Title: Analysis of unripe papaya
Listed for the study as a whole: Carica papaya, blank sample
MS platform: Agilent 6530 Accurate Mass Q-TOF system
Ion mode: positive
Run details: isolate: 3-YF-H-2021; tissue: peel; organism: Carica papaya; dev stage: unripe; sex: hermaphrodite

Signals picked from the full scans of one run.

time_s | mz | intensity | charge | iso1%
2520 | 138.971 | 1.5e3 | - | -
2520 | 427.377 | 1.4e3 | - | -
2521 | 137.965 | 1.4e3 | - | -
2523 | 239.131 | 1.7e3 | - | -
2523 | 228.195 | 1.4e3 | - | -
2523 | 185.096 | 2.5e3 | - | -
2523 | 748.038 | 1.5e3 | - | -
2523 | 138.972 | 1.4e3 | - | -
2524 | 238.180 | 2.3e3 | - | -
2525 | 124.087 | 1.1e3 | - | -
2525 | 391.285 | 1.2e3 | - | -
2526 | 239.129 | 1.9e3 | - | -
2526 | 102.086 | 1.2e3 | - | -
2527 | 274.273 | 1.7e3 | - | -
2527 | 141.945 | 1.2e3 | - | -
2527 | 163.132 | 1.3e3 | - | -
2528 | 239.129 | 2.5e3 | - | -
2528 | 246.241 | 1.2e3 | - | -
2529 | 338.338 | 1.4e3 | - | -
2530 | 158.152 | 1.2e3 | - | -
2530 | 193.143 | 1.2e3 | - | -
2530 | 441.337 | 1.4e3 | - | -
2531 | 141.947 | 1.8e3 | - | -
2532 | 158.081 | 2.2e3 | - | -
2532 | 239.131 | 1.9e3 | - | -
2533 | 338.341 | 1.5e3 | - | -
2533 | 163.075 | 2.3e3 | - | -
2533 | 274.274 | 1.3e3 | - | -
2534 | 383.330 | 2.6e3 | - | -
2534 | 408.310 | 1.3e3 | - | -
2535 | 185.094 | 2.5e3 | - | -
2535 | 313.906 | 1.9e3 | - | -
2536 | 694.141 | 1.8e3 | - | -
2536 | 224.987 | 1.3e3 | - | -
2536 | 114.091 | 1.3e3 | - | -
2536 | 408.308 | 1.2e3 | - | -
2538 | 218.210 | 1.2e3 | - | -
2539 | 239.128 | 2.0e3 | - | -
2540 | 163.131 | 1.3e3 | - | -
2540 | 274.275 | 1.2e3 | - | -
2542 | 224.989 | 1.5e3 | - | -
2542 | 137.964 | 2.3e3 | - | -
2543 | 228.195 | 1.2e3 | - | -
2544 | 313.905 | 2.3e3 | - | -
2544 | 475.352 | 1.2e3 | - | -
2544 | 354.931 | 1.6e3 | - | -
2545 | 122.964 | 1.2e3 | - | -
2546 | 274.274 | 1.4e3 | - | -
2547 | 185.098 | 1.8e3 | - | -
2547 | 238.179 | 1.5e3 | - | -
2548 | 748.038 | 1.4e3 | - | -
2548 | 157.071 | 1.1e3 | - | -
2548 | 238.183 | 1.6e3 | - | -
2548 | 408.305 | 1.3e3 | - | -
2548 | 158.966 | 1.3e3 | - | -
2550 | 158.967 | 1.4e3 | - | -
2550 | 99.926 | 1.4e3 | - | -
2550 | 218.210 | 1.2e3 | - | -
2551 | 157.076 | 1.2e3 | - | -
2552 | 408.309 | 1.2e3 | - | -
2552 | 924.014 | 2.2e3 | - | -
2552 | 185.095 | 1.8e3 | - | -
2553 | 239.130 | 1.6e3 | - | -
2554 | 408.308 | 1.5e3 | - | -
2554 | 215.125 | 1.4e3 | - | -
2556 | 238.180 | 1.6e3 | - | -
2557 | 158.967 | 1.8e3 | - | -
2558 | 183.964 | 1.6e3 | - | -
2558 | 748.036 | 1.3e3 | - | -
2559 | 101.965 | 1.3e3 | - | -
2559 | 113.949 | 1.4e3 | - | -
2560 | 97.964 | 1.2e3 | - | -
2560 | 924.015 | 2.3e3 | - | -
2561 | 163.131 | 1.2e3 | - | -
2562 | 239.131 | 1.1e3 | - | -
2563 | 146.979 | 1.3e3 | - | -
2563 | 185.093 | 1.8e3 | - | -
2563 | 239.128 | 1.4e3 | - | -
2565 | 694.141 | 1.4e3 | - | -
2566 | 163.131 | 1.2e3 | - | -
2566 | 97.960 | 2.0e3 | - | -
2567 | 748.038 | 1.1e3 | - | -
2567 | 183.963 | 1.2e3 | - | -
2567 | 239.127 | 1.3e3 | - | -
2568 | 154.965 | 1.5e3 | - | -
2569 | 144.980 | 2.4e3 | - | -
2570 | 185.093 | 1.9e3 | - | -
2570 | 133.929 | 1.4e3 | - | -
2570 | 201.995 | 1.9e3 | - | -
2571 | 408.309 | 1.2e3 | - | -
2571 | 239.129 | 1.5e3 | - | -
2571 | 115.939 | 1.3e3 | - | -
2572 | 144.977 | 2.5e3 | - | -
2572 | 291.887 | 1.4e3 | - | -
2573 | 97.960 | 2.8e3 | - | -
2574 | 142.989 | 1.7e3 | - | -
2574 | 127.966 | 1.3e3 | - | -
2575 | 114.960 | 2.0e3 | - | -
2575 | 110.008 | 1.6e3 | - | -
2575 | 114.090 | 1.2e3 | - | -
2575 | 111.944 | 2.1e3 | - | -
2576 | 84.944 | 1.2e3 | - | -
2576 | 125.967 | 2.4e3 | - | -
2576 | 87.933 | 2.3e3 | - | -
2576 | 144.976 | 2.0e3 | - | -
2576 | 201.997 | 1.9e3 | - | -
2576 | 183.963 | 1.3e3 | - | -
2576 | 158.080 | 1.2e3 | - | -
2577 | 83.938 | 1.8e3 | - | -
2577 | 694.140 | 1.5e3 | - | -
2577 | 157.977 | 1.3e3 | - | -
2578 | 128.960 | 2.8e3 | - | -
2578 | 274.273 | 1.2e3 | - | -
2579 | 97.959 | 3.0e3 | - | -
2579 | 90.507 | 1.6e3 | - | -
2579 | 201.995 | 1.5e3 | - | -
2579 | 84.947 | 1.2e3 | - | -
2580 | 114.962 | 1.2e3 | - | -
2581 | 96.971 | 1.3e3 | - | -
2581 | 924.014 | 2.3e3 | - | -
2581 | 178.990 | 1.4e3 | - | -
2582 | 142.991 | 2.1e3 | - | -
2582 | 115.958 | 1.8e3 | - | -
2582 | 102.956 | 1.3e3 | - | -
2583 | 201.998 | 1.5e3 | - | -
2583 | 201.994 | 2.0e3 | - | -
2583 | 157.975 | 1.2e3 | - | -
2583 | 111.983 | 1.1e3 | - | -
2585 | 127.963 | 1.1e3 | - | -
2586 | 125.968 | 2.0e3 | - | -
2586 | 157.977 | 1.7e3 | - | -
2587 | 181.984 | 1.2e3 | - | -
2587 | 239.129 | 1.3e3 | - | -
2588 | 178.989 | 1.3e3 | - | -
2588 | 408.308 | 1.3e3 | - | -
2588 | 157.976 | 1.4e3 | - | -
2588 | 113.956 | 2.5e3 | - | -
2589 | 99.930 | 2.5e3 | - | -
2589 | 125.972 | 2.1e3 | - | -
2589 | 174.955 | 1.1e3 | - | -
2589 | 158.080 | 1.2e3 | - | -
2590 | 157.978 | 1.3e3 | - | -
2590 | 121.967 | 2.2e3 | - | -
2591 | 201.998 | 1.1e3 | - | -
2591 | 84.952 | 1.3e3 | - | -
2592 | 96.969 | 1.6e3 | - | -
2592 | 163.074 | 1.2e3 | - | -
2593 | 181.986 | 1.3e3 | - | -
2593 | 80.941 | 2.7e3 | - | -
2593 | 113.954 | 2.1e3 | - | -
2593 | 144.983 | 2.1e3 | - | -
2593 | 142.995 | 1.5e3 | - | -
2594 | 142.962 | 1.3e3 | - | -
2594 | 185.095 | 1.2e3 | - | -
2594 | 99.930 | 2.2e3 | - | -
2594 | 146.980 | 1.3e3 | - | -
2595 | 139.985 | 2.8e3 | - | -
2595 | 748.032 | 1.2e3 | - | -
2595 | 125.968 | 1.6e3 | - | -
2596 | 131.930 | 1.5e3 | - | -
2597 | 113.954 | 2.1e3 | - | -
2598 | 125.974 | 1.4e3 | - | -
2598 | 59.060 | 1.2e3 | - | -
2600 | 154.967 | 2.9e3 | - | -
2600 | 144.981 | 2.7e3 | - | -
2600 | 694.141 | 1.4e3 | - | -
2601 | 125.974 | 1.2e3 | - | -
2601 | 157.976 | 1.8e3 | - | -
2601 | 99.929 | 2.2e3 | - | -
2601 | 186.979 | 1.9e3 | - | -
2602 | 120.968 | 1.2e3 | - | -
2603 | 139.981 | 2.2e3 | - | -
2603 | 142.961 | 1.6e3 | - | -
2604 | 246.864 | 1.2e3 | - | -
2604 | 239.129 | 1.1e3 | - | -
2605 | 186.978 | 1.4e3 | - | -
2605 | 87.927 | 2.7e3 | - | -
2608 | 114.982 | 1.4e3 | - | -
2608 | 83.939 | 1.2e3 | - | -
2609 | 99.929 | 2.1e3 | - | -
2610 | 59.057 | 1.4e3 | - | -
2611 | 99.928 | 2.0e3 | - | -
2611 | 145.956 | 1.7e3 | - | -
2611 | 100.931 | 1.6e3 | - | -
2612 | 199.999 | 2.0e3 | - | -
2612 | 924.014 | 2.3e3 | - | -
2612 | 100.955 | 2.1e3 | - | -
2612 | 246.862 | 1.8e3 | - | -
2613 | 172.962 | 1.3e3 | - | -
2614 | 139.972 | 1.7e3 | - | -
2617 | 178.989 | 1.4e3 | - | -
2617 | 121.138 | 2.7e3 | - | -
2617 | 239.128 | 1.1e3 | - | -
2618 | 105.954 | 2.1e3 | - | -
2618 | 114.981 | 1.4e3 | - | -
2619 | 98.012 | 1.7e3 | - | -
2619 | 246.862 | 1.7e3 | - | -
2619 | 186.975 | 1.1e3 | - | -
2619 | 112.965 | 1.3e3 | - | -
2620 | 142.962 | 1.9e3 | - | -
2620 | 142.053 | 1.2e3 | - | -
2621 | 96.963 | 1.2e3 | - | -
2621 | 125.970 | 1.1e3 | - | -
2622 | 112.959 | 1.5e3 | - | -
2624 | 120.969 | 1.3e3 | - | -
2625 | 223.988 | 1.6e3 | - | -
2626 | 100.956 | 1.3e3 | - | -
2627 | 99.931 | 2.0e3 | - | -
2627 | 100.951 | 1.5e3 | - | -
2628 | 98.012 | 1.8e3 | - | -
2628 | 287.889 | 1.6e3 | - | -
2629 | 223.990 | 1.4e3 | - | -
2629 | 100.956 | 1.2e3 | - | -
2630 | 114.983 | 1.2e3 | - | -
2630 | 97.933 | 1.2e3 | - | -
2630 | 223.987 | 1.5e3 | - | -
2630 | 100.931 | 1.2e3 | - | -
2631 | 142.961 | 2.0e3 | - | -
2632 | 96.963 | 1.5e3 | - | -
2632 | 114.980 | 1.2e3 | - | -
2632 | 100.953 | 1.5e3 | - | -
2633 | 98.011 | 1.6e3 | - | -
2633 | 97.933 | 1.2e3 | - | -
2634 | 100.956 | 1.3e3 | - | -
2634 | 163.132 | 1.2e3 | - | -
2635 | 97.935 | 1.2e3 | - | -
2635 | 96.963 | 1.2e3 | - | -
2636 | 112.957 | 1.3e3 | - | -
2637 | 98.011 | 1.5e3 | - | -
2637 | 287.889 | 1.7e3 | - | -
2637 | 96.959 | 1.3e3 | - | -
2637 | 114.982 | 1.2e3 | - | -
2637 | 142.964 | 1.9e3 | - | -
2637 | 100.931 | 1.2e3 | - | -
2638 | 924.014 | 2.5e3 | - | -
2638 | 139.972 | 1.6e3 | - | -
2639 | 128.954 | 2.0e3 | - | -
2639 | 157.998 | 1.2e3 | - | -
2639 | 175.975 | 1.2e3 | - | -
2639 | 114.980 | 1.3e3 | - | -
2639 | 246.860 | 1.4e3 | - | -
2640 | 99.930 | 1.9e3 | - | -
2640 | 246.863 | 1.5e3 | - | -
2640 | 146.980 | 1.4e3 | - | -
2640 | 123.966 | 1.4e3 | - | -
2641 | 139.971 | 1.4e3 | - | -
2641 | 199.999 | 2.0e3 | - | -
2642 | 100.932 | 1.2e3 | - | -
2642 | 100.955 | 1.2e3 | - | -
2642 | 98.012 | 1.7e3 | - | -
2643 | 157.966 | 1.1e3 | - | -
2643 | 163.131 | 1.3e3 | - | -
2643 | 138.973 | 1.3e3 | - | -
2644 | 142.960 | 1.6e3 | - | -
2645 | 142.968 | 1.3e3 | - | -
2646 | 98.011 | 1.7e3 | - | -
2646 | 100.932 | 1.5e3 | - | -
2647 | 223.987 | 1.6e3 | - | -
2647 | 139.969 | 1.6e3 | - | -
2647 | 97.934 | 1.3e3 | - | -
2647 | 87.927 | 2.2e3 | - | -
2647 | 287.891 | 1.2e3 | - | -
2648 | 96.963 | 1.3e3 | - | -
2648 | 139.967 | 1.7e3 | - | -
2649 | 172.963 | 1.2e3 | - | -
2650 | 114.982 | 1.3e3 | - | -
2650 | 694.142 | 1.2e3 | - | -
2651 | 100.931 | 1.2e3 | - | -
2652 | 924.015 | 2.7e3 | - | -
2653 | 172.960 | 1.4e3 | - | -
2653 | 100.955 | 1.3e3 | - | -
2653 | 287.889 | 1.2e3 | - | -
2654 | 199.999 | 1.9e3 | - | -
2654 | 142.965 | 1.9e3 | - | -
2655 | 139.972 | 1.4e3 | - | -
2655 | 142.962 | 1.5e3 | - | -
2655 | 139.968 | 1.4e3 | - | -
2656 | 96.961 | 1.2e3 | - | -
2656 | 287.888 | 1.3e3 | - | -
2656 | 172.961 | 1.3e3 | - | -
2657 | 163.132 | 1.2e3 | - | -
2657 | 178.990 | 1.7e3 | - | -
2659 | 99.967 | 1.6e3 | - | -
2659 | 246.861 | 1.5e3 | - | -
2660 | 137.964 | 2.2e3 | - | -
2660 | 138.971 | 1.3e3 | - | -
2660 | 98.965 | 1.9e3 | - | -
2661 | 98.012 | 1.4e3 | - | -
2661 | 287.888 | 1.3e3 | - | -
2661 | 146.980 | 1.3e3 | - | -
2662 | 142.964 | 1.6e3 | - | -
2662 | 101.071 | 1.5e3 | - | -
2662 | 101.074 | 1.5e3 | - | -
2662 | 96.963 | 1.2e3 | - | -
2663 | 59.055 | 1.3e3 | - | -
2664 | 112.958 | 1.2e3 | - | -
2664 | 97.934 | 1.2e3 | - | -
2664 | 100.931 | 1.2e3 | - | -
2665 | 139.969 | 1.4e3 | - | -
2665 | 158.001 | 2.6e3 | - | -
2666 | 154.968 | 2.1e3 | - | -
2667 | 175.974 | 1.1e3 | - | -
2667 | 98.012 | 1.5e3 | - | -
2668 | 128.953 | 2.1e3 | - | -
2668 | 199.999 | 1.7e3 | - | -
2668 | 200.002 | 2.0e3 | - | -
2669 | 101.070 | 1.3e3 | - | -
2670 | 59.054 | 1.3e3 | - | -
2671 | 114.982 | 1.4e3 | - | -
2671 | 123.966 | 1.3e3 | - | -
2671 | 100.932 | 1.6e3 | - | -
2672 | 154.966 | 2.0e3 | - | -
2672 | 139.965 | 1.4e3 | - | -
2672 | 137.962 | 1.5e3 | - | -
2673 | 112.958 | 1.4e3 | - | -
2673 | 101.071 | 1.6e3 | - | -
2674 | 184.984 | 1.2e3 | - | -
2675 | 120.968 | 1.3e3 | - | -
2675 | 246.862 | 1.2e3 | - | -
2675 | 101.072 | 1.6e3 | - | -
2676 | 142.963 | 1.9e3 | - | -
2677 | 924.014 | 2.5e3 | - | -
2677 | 139.965 | 1.8e3 | - | -
2677 | 125.968 | 1.7e3 | - | -
2677 | 246.864 | 1.2e3 | - | -
2677 | 100.932 | 1.4e3 | - | -
2677 | 114.981 | 1.2e3 | - | -
2678 | 139.969 | 1.4e3 | - | -
2678 | 223.988 | 1.2e3 | - | -
2679 | 99.926 | 3.0e3 | - | -
2679 | 98.012 | 1.4e3 | - | -
2679 | 175.976 | 1.4e3 | - | -
2679 | 108.961 | 1.3e3 | - | -
2681 | 121.139 | 2.1e3 | - | -
2681 | 143.962 | 1.1e3 | - | -
2681 | 246.861 | 1.3e3 | - | -
2682 | 126.967 | 1.5e3 | - | -
2683 | 694.141 | 1.2e3 | - | -
2683 | 175.974 | 1.3e3 | - | -
2683 | 139.966 | 1.8e3 | - | -
2685 | 121.139 | 2.1e3 | - | -
2685 | 98.010 | 1.3e3 | - | -
2685 | 130.967 | 1.2e3 | - | -
2686 | 112.960 | 1.4e3 | - | -
2686 | 172.960 | 1.2e3 | - | -
2686 | 85.942 | 1.1e3 | - | -
2687 | 139.971 | 1.3e3 | - | -
2688 | 142.961 | 1.8e3 | - | -
2688 | 114.982 | 1.3e3 | - | -
2688 | 246.861 | 1.2e3 | - | -
2688 | 123.966 | 1.2e3 | - | -
2688 | 139.968 | 1.4e3 | - | -
2690 | 116.977 | 1.3e3 | - | -
2691 | 143.960 | 1.5e3 | - | -
2691 | 101.071 | 1.7e3 | - | -
2692 | 178.989 | 1.6e3 | - | -
2693 | 172.965 | 1.2e3 | - | -
2694 | 143.958 | 1.3e3 | - | -
2696 | 139.968 | 1.4e3 | - | -
